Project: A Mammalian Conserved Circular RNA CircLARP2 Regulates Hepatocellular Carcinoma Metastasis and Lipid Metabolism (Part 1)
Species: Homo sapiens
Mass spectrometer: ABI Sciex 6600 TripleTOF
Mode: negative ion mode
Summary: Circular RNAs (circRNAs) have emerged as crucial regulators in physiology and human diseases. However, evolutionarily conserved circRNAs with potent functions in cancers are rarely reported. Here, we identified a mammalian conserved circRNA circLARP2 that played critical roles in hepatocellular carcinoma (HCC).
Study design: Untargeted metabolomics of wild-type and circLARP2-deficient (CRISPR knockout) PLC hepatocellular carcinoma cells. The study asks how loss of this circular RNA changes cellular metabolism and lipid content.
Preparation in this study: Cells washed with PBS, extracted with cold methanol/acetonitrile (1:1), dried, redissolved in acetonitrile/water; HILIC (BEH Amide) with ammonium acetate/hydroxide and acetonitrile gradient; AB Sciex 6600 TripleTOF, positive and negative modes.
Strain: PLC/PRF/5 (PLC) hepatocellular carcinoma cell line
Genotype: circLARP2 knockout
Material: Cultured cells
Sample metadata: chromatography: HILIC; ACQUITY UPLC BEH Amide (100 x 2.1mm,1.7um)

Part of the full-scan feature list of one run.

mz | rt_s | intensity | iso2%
1026.031 | 327 | 1.3e3 | -
926.961 | 328 | 5.0e3 | -
304.071 | 328 | 3.0e3 | -
463.005 | 328 | 2.7e3 | -
1173.976 | 328 | 2.2e3 | -
914.991 | 328 | 2.1e3 | -
709.985 | 328 | 1.5e3 | -
762.946 | 328 | 1.5e3 | -
680.957 | 328 | 1.5e3 | -
791.978 | 328 | 1.3e3 | -
955.999 | 328 | 1.2e3 | -
456.010 | 328 | 1.1e3 | -
750.982 | 328 | 1.1e3 | -
545.016 | 328 | 1.0e3 | -
509.022 | 328 | 9.4e3 | -
217.001 | 328 | 4.0e3 | -
844.967 | 328 | 3.2e3 | -
836.977 | 328 | 3.0e3 | -
778.997 | 328 | 2.8e3 | -
614.989 | 328 | 2.3e3 | -
450.975 | 328 | 1.7e3 | -
1164.973 | 328 | 1.5e3 | -
532.982 | 328 | 1.4e3 | -
832.976 | 328 | 1.3e3 | -
1114.935 | 328 | 1.3e3 | -
873.979 | 328 | 1.1e3 | -
181.010 | 329 | 6.1e3 | -
246.981 | 329 | 4.8e3 | -
754.969 | 329 | 2.8e3 | -
696.986 | 329 | 2.5e3 | -
217.034 | 329 | 2.2e3 | -
762.969 | 329 | 1.8e3 | -
524.074 | 329 | 1.7e3 | -
581.042 | 329 | 1.7e3 | -
146.082 | 329 | 1.3e3 | -
885.967 | 329 | 1.2e3 | -
783.030 | 329 | 1.2e3 | -
201.023 | 329 | 1.2e3 | -
1032.940 | 329 | 1.1e3 | -
233.090 | 329 | 1.1e3 | -
99.005 | 330 | 5.7e3 | -
291.007 | 330 | 4.0e3 | -
537.017 | 330 | 2.4e3 | -
284.050 | 330 | 1.6e3 | -
156.990 | 330 | 1.4e3 | -
190.014 | 330 | 4.2e3 | -
198.073 | 330 | 2.2e3 | -
600.026 | 330 | 1.8e3 | -
362.082 | 330 | 1.6e3 | -
127.000 | 330 | 1.5e3 | -
212.089 | 330 | 1.3e3 | -
130.085 | 330 | 1.2e3 | -
280.980 | 331 | 5.0e3 | -
61.018 | 331 | 4.3e3 | -
855.095 | 331 | 2.8e3 | -
228.085 | 331 | 1.5e3 | -
825.449 | 331 | 1.4e3 | -
720.113 | 332 | 8.7e3 | -
749.145 | 332 | 8.2e3 | -
374.043 | 332 | 4.8e3 | -
375.005 | 332 | 4.6e3 | -
831.153 | 332 | 4.0e3 | -
456.042 | 332 | 3.1e3 | -
457.010 | 332 | 3.1e3 | -
598.116 | 332 | 2.9e3 | -
292.040 | 332 | 2.9e3 | -
807.195 | 332 | 6.9e3 | -
404.031 | 332 | 4.5e3 | -
403.065 | 332 | 4.1e3 | -
89.024 | 332 | 2.4e3 | -
227.099 | 332 | 2.3e3 | -
615.164 | 333 | 9.2e3 | -
685.204 | 333 | 6.5e3 | -
219.045 | 333 | 5.2e3 | -
544.089 | 333 | 4.6e3 | -
216.047 | 333 | 3.8e3 | -
198.453 | 333 | 3.8e3 | -
543.123 | 333 | 3.2e3 | -
515.061 | 333 | 3.1e3 | -
626.092 | 333 | 3.1e3 | -
464.145 | 333 | 2.9e3 | -
630.135 | 333 | 2.7e3 | -
519.100 | 333 | 2.6e3 | -
248.969 | 333 | 1.2e3 | -
276.009 | 333 | 1.2e3 | -
408.076 | 333 | 1.1e3 | -
239.062 | 334 | 8.4e3 | -
128.033 | 334 | 8.0e3 | -
350.090 | 334 | 7.6e3 | -
145.997 | 334 | 7.3e3 | -
796.239 | 334 | 3.6e3 | -
767.208 | 334 | 3.5e3 | -
546.154 | 334 | 2.4e3 | -
78.959 | 334 | 2.0e3 | -
479.125 | 334 | 1.6e3 | -
444.994 | 334 | 1.5e3 | -
226.083 | 334 | 1.4e3 | -
357.091 | 334 | 1.1e3 | -
116.071 | 334 | 1.0e3 | -
505.169 | 334 | 8.3e3 | -
364.050 | 334 | 4.7e3 | -
212.007 | 334 | 2.6e3 | -
291.094 | 334 | 2.2e3 | -
482.145 | 334 | 1.2e3 | -
113.025 | 335 | 4.3e3 | -
516.126 | 335 | 2.7e3 | -
105.019 | 335 | 2.3e3 | -
87.772 | 335 | 1.8e3 | -
698.204 | 335 | 1.6e3 | -
71.014 | 335 | 1.1e3 | -
589.216 | 336 | 4.6e3 | -
328.120 | 336 | 4.0e3 | -
374.098 | 336 | 3.8e3 | -
307.112 | 336 | 3.3e3 | -
260.074 | 336 | 3.0e3 | -
261.063 | 336 | 2.9e3 | -
85.029 | 336 | 2.8e3 | -
629.189 | 336 | 2.0e3 | -
289.081 | 336 | 1.9e3 | -
411.130 | 336 | 1.8e3 | -
343.124 | 336 | 1.8e3 | -
259.071 | 336 | 1.6e3 | -
175.070 | 336 | 1.5e3 | -
299.084 | 336 | 7.5e3 | -
258.072 | 336 | 6.5e3 | -
263.072 | 336 | 5.4e3 | -
365.116 | 336 | 4.7e3 | -
112.051 | 336 | 2.9e3 | -
305.094 | 336 | 2.5e3 | -
742.273 | 336 | 2.4e3 | -
658.221 | 336 | 2.2e3 | -
700.236 | 336 | 1.4e3 | -
527.152 | 336 | 1.1e3 | -
226.041 | 337 | 5.7e3 | -
282.231 | 337 | 2.0e3 | -
405.095 | 337 | 2.0e3 | -
880.407 | 337 | 1.9e3 | 26
171.140 | 337 | 1.3e3 | -
159.030 | 337 | 1.1e3 | -
340.159 | 338 | 3.7e3 | -
308.095 | 338 | 2.9e3 | -
173.019 | 338 | 2.3e3 | -
257.064 | 338 | 2.0e3 | -
188.018 | 338 | 1.7e3 | -
458.147 | 338 | 1.7e3 | -
387.098 | 338 | 1.3e3 | -
726.382 | 338 | 1.3e3 | -
215.038 | 338 | 6.0e3 | -
179.057 | 338 | 5.0e3 | -
294.067 | 338 | 1.7e3 | -
376.072 | 338 | 1.3e3 | -
487.097 | 338 | 1.1e3 | -
181.071 | 339 | 9.6e3 | -
187.108 | 339 | 7.0e3 | -
89.024 | 339 | 3.6e3 | -
398.175 | 339 | 2.0e3 | -
929.459 | 339 | 1.9e3 | -
234.045 | 339 | 1.7e3 | -
447.127 | 339 | 1.7e3 | -
177.039 | 339 | 1.6e3 | -
172.958 | 339 | 1.3e3 | -
138.018 | 339 | 1.3e3 | -
75.009 | 339 | 1.2e3 | -
149.046 | 339 | 9.4e3 | -
269.095 | 339 | 7.1e3 | -
305.022 | 339 | 5.1e3 | -
385.096 | 339 | 3.7e3 | -
367.209 | 339 | 3.5e3 | -
99.005 | 339 | 2.5e3 | -
387.027 | 339 | 2.4e3 | -
245.125 | 339 | 2.0e3 | -
267.072 | 339 | 1.6e3 | -
119.033 | 339 | 1.4e3 | -
159.077 | 339 | 1.3e3 | -
181.008 | 339 | 1.2e3 | -
420.198 | 340 | 8.7e3 | -
149.044 | 340 | 8.3e3 | -
227.078 | 340 | 2.5e3 | -
564.251 | 340 | 2.3e3 | -
514.672 | 340 | 2.3e3 | -
146.082 | 340 | 1.7e3 | -
116.045 | 340 | 1.6e3 | -
198.049 | 340 | 1.4e3 | -
246.978 | 340 | 1.0e3 | -
559.165 | 341 | 1.9e3 | -
487.146 | 341 | 1.7e3 | -
333.074 | 341 | 1.1e3 | -
257.086 | 342 | 9.6e3 | -
276.069 | 342 | 9.0e3 | -
366.121 | 342 | 6.3e3 | -
501.665 | 342 | 2.5e3 | -
296.090 | 342 | 2.4e3 | -
388.144 | 342 | 2.4e3 | -
412.134 | 342 | 1.9e3 | -
304.040 | 342 | 1.3e3 | -
145.060 | 342 | 1.2e3 | -
561.241 | 342 | 1.2e3 | -
140.032 | 342 | 7.7e3 | -
214.032 | 342 | 6.9e3 | -
158.043 | 342 | 4.2e3 | -
295.100 | 342 | 3.0e3 | -
176.008 | 342 | 2.5e3 | -
423.102 | 342 | 2.2e3 | -
189.088 | 342 | 2.0e3 | -
412.140 | 342 | 2.0e3 | -
306.081 | 342 | 1.2e3 | -
645.153 | 342 | 1.1e3 | -
422.113 | 343 | 6.8e3 | -
245.092 | 343 | 6.6e3 | -
482.134 | 343 | 5.1e3 | -
314.104 | 343 | 4.4e3 | -
330.125 | 343 | 2.7e3 | -
222.035 | 343 | 1.9e3 | -
504.114 | 343 | 1.7e3 | -
704.192 | 343 | 1.6e3 | -
444.091 | 343 | 1.4e3 | -
398.127 | 343 | 1.4e3 | -
178.011 | 343 | 1.3e3 | -
281.073 | 344 | 9.6e3 | -
682.210 | 344 | 7.4e3 | -
473.198 | 344 | 3.6e3 | -
823.252 | 344 | 2.2e3 | -
905.263 | 344 | 1.6e3 | -
277.070 | 344 | 1.5e3 | -
182.057 | 344 | 1.4e3 | -
441.203 | 344 | 1.1e3 | -
245.096 | 344 | 6.6e3 | -
563.146 | 344 | 3.5e3 | -
572.111 | 344 | 3.4e3 | -
846.226 | 344 | 1.1e3 | -
258.285 | 345 | 3.3e3 | -
297.047 | 345 | 1.9e3 | -
315.096 | 345 | 1.8e3 | -
433.156 | 345 | 1.7e3 | -
416.101 | 345 | 1.5e3 | -
212.051 | 345 | 1.4e3 | -
442.162 | 345 | 1.3e3 | -
346.126 | 345 | 1.3e3 | -
595.141 | 346 | 9.2e3 | -
347.073 | 346 | 7.7e3 | -
332.123 | 346 | 6.6e3 | -
241.011 | 346 | 5.6e3 | -
374.091 | 346 | 4.0e3 | -
205.082 | 346 | 2.8e3 | -
113.023 | 346 | 2.4e3 | -
764.216 | 346 | 2.3e3 | -
319.098 | 346 | 2.0e3 | -
438.141 | 346 | 2.0e3 | -
303.055 | 346 | 1.6e3 | -
354.102 | 346 | 1.5e3 | -
631.195 | 346 | 1.3e3 | -
485.197 | 346 | 3.6e3 | -
120.055 | 346 | 2.8e3 | -
349.074 | 346 | 2.8e3 | -
117.688 | 346 | 2.5e3 | -
319.092 | 346 | 2.4e3 | -
409.132 | 346 | 1.6e3 | -
439.157 | 346 | 1.5e3 | -
416.213 | 346 | 1.3e3 | -
314.132 | 347 | 8.3e3 | -
268.090 | 347 | 6.2e3 | -
154.060 | 347 | 2.7e3 | -
301.150 | 347 | 2.6e3 | -
557.147 | 347 | 1.8e3 | -
428.806 | 347 | 1.7e3 | -
305.081 | 347 | 1.3e3 | -
438.082 | 347 | 1.3e3 | -
252.054 | 347 | 1.2e3 | -
321.107 | 347 | 1.1e3 | -
389.057 | 348 | 1.3e3 | -
152.996 | 348 | 9.4e3 | -
127.050 | 348 | 7.3e3 | -
171.006 | 348 | 2.5e3 | -
327.046 | 348 | 1.4e3 | -
912.484 | 348 | 1.4e3 | -
171.138 | 348 | 1.4e3 | -
549.091 | 348 | 1.0e3 | -
78.958 | 349 | 8.5e3 | -
513.074 | 349 | 7.0e3 | -
527.120 | 349 | 2.9e3 | -
131.082 | 349 | 2.4e3 | -
388.088 | 349 | 1.7e3 | -
402.061 | 349 | 1.5e3 | -
403.061 | 349 | 1.1e3 | -
62.964 | 349 | 1.0e3 | -
78.959 | 350 | 6.0e3 | -
391.074 | 350 | 3.2e3 | -
918.469 | 350 | 2.1e3 | -
211.001 | 350 | 1.3e3 | -
315.135 | 350 | 1.2e3 | -
356.143 | 350 | 1.2e3 | -
96.042 | 350 | 1.1e3 | -
487.650 | 350 | 1.0e3 | -
983.515 | 350 | 5.4e3 | -
356.102 | 350 | 2.5e3 | -
185.091 | 350 | 1.7e3 | -
343.127 | 350 | 1.4e3 | -
214.029 | 351 | 2.5e3 | -
497.143 | 351 | 1.6e3 | -
241.094 | 351 | 1.4e3 | -
312.079 | 351 | 1.1e3 | -
244.098 | 352 | 3.2e3 | -
439.092 | 352 | 3.0e3 | -
293.113 | 352 | 2.7e3 | -
216.065 | 352 | 2.7e3 | -
73.800 | 352 | 1.9e3 | -
701.421 | 352 | 1.5e3 | -
158.008 | 352 | 1.4e3 | -
137.035 | 352 | 1.2e3 | -
156.048 | 352 | 1.1e3 | -
154.062 | 352 | 8.8e3 | -
447.207 | 352 | 7.9e3 | -
232.094 | 352 | 4.0e3 | -
213.015 | 352 | 2.7e3 | -
237.045 | 352 | 1.7e3 | -
378.088 | 352 | 1.3e3 | -
372.185 | 353 | 5.1e3 | -
726.382 | 353 | 2.0e3 | -
361.172 | 353 | 1.8e3 | -
291.092 | 353 | 1.5e3 | -
298.111 | 353 | 1.1e3 | -
279.099 | 354 | 7.2e3 | -
162.077 | 354 | 6.7e3 | 9
281.111 | 354 | 3.9e3 | -
88.040 | 354 | 3.8e3 | -
303.117 | 354 | 3.4e3 | -
144.066 | 354 | 2.2e3 | -
295.099 | 354 | 1.8e3 | -
422.151 | 354 | 1.6e3 | -
202.074 | 354 | 1.5e3 | -
286.057 | 354 | 1.3e3 | -
491.232 | 354 | 1.2e3 | -
382.073 | 354 | 9.1e3 | -
165.040 | 354 | 8.8e3 | -
128.034 | 354 | 7.2e3 | -
245.094 | 354 | 6.4e3 | -
156.027 | 354 | 5.0e3 | -
345.103 | 354 | 2.1e3 | -
216.099 | 354 | 1.8e3 | -
1178.588 | 354 | 1.7e3 | 39
376.062 | 354 | 1.7e3 | -
176.009 | 354 | 1.5e3 | -
94.980 | 354 | 1.3e3 | -
384.069 | 354 | 1.1e3 | -
180.065 | 355 | 3.8e3 | -
255.109 | 355 | 2.2e3 | -
203.105 | 355 | 1.3e3 | -
443.226 | 355 | 1.2e3 | -
138.020 | 355 | 1.1e3 | -
217.118 | 356 | 9.1e3 | -
358.159 | 356 | 2.9e3 | -
1046.816 | 356 | 2.5e3 | -
448.206 | 356 | 1.8e3 | -
1046.559 | 356 | 1.5e3 | -
161.056 | 356 | 1.4e3 | -
379.075 | 356 | 1.0e3 | -
329.144 | 356 | 1.0e3 | -
1047.058 | 356 | 3.3e3 | -
76.970 | 356 | 2.9e3 | -
377.081 | 356 | 2.3e3 | -
215.115 | 356 | 2.1e3 | -
1047.565 | 356 | 1.9e3 | -
220.083 | 357 | 1.3e3 | -
102.056 | 359 | 5.2e3 | -
445.131 | 359 | 5.1e3 | -
418.110 | 359 | 4.6e3 | 39
787.394 | 359 | 2.6e3 | -
221.065 | 359 | 1.9e3 | -
142.019 | 359 | 1.2e3 | -
131.035 | 359 | 3.8e3 | -
336.088 | 359 | 2.5e3 | -
456.133 | 359 | 1.3e3 | -
171.077 | 360 | 2.6e3 | -
327.167 | 361 | 1.9e3 | -
200.056 | 362 | 6.4e3 | -
333.059 | 362 | 3.5e3 | -
260.132 | 362 | 1.0e3 | -
281.109 | 362 | 1.5e3 | -
194.049 | 362 | 1.3e3 | -
227.067 | 362 | 1.3e3 | -
473.239 | 362 | 1.2e3 | -
331.041 | 363 | 2.0e3 | -
601.293 | 363 | 1.2e3 | -
145.061 | 364 | 8.2e3 | -
548.254 | 364 | 5.2e3 | -
305.078 | 364 | 3.4e3 | -
230.038 | 364 | 1.5e3 | -
164.038 | 365 | 5.9e3 | -
286.102 | 365 | 3.0e3 | -
121.028 | 365 | 2.2e3 | -
332.089 | 365 | 2.2e3 | -
193.036 | 365 | 2.1e3 | -
127.050 | 365 | 1.9e3 | -
167.042 | 365 | 1.2e3 | -
249.017 | 365 | 1.2e3 | -
351.067 | 365 | 1.1e3 | -
265.083 | 365 | 7.2e3 | -
615.308 | 366 | 1.4e3 | -
248.973 | 366 | 1.2e3 | -
99.006 | 366 | 1.2e3 | -
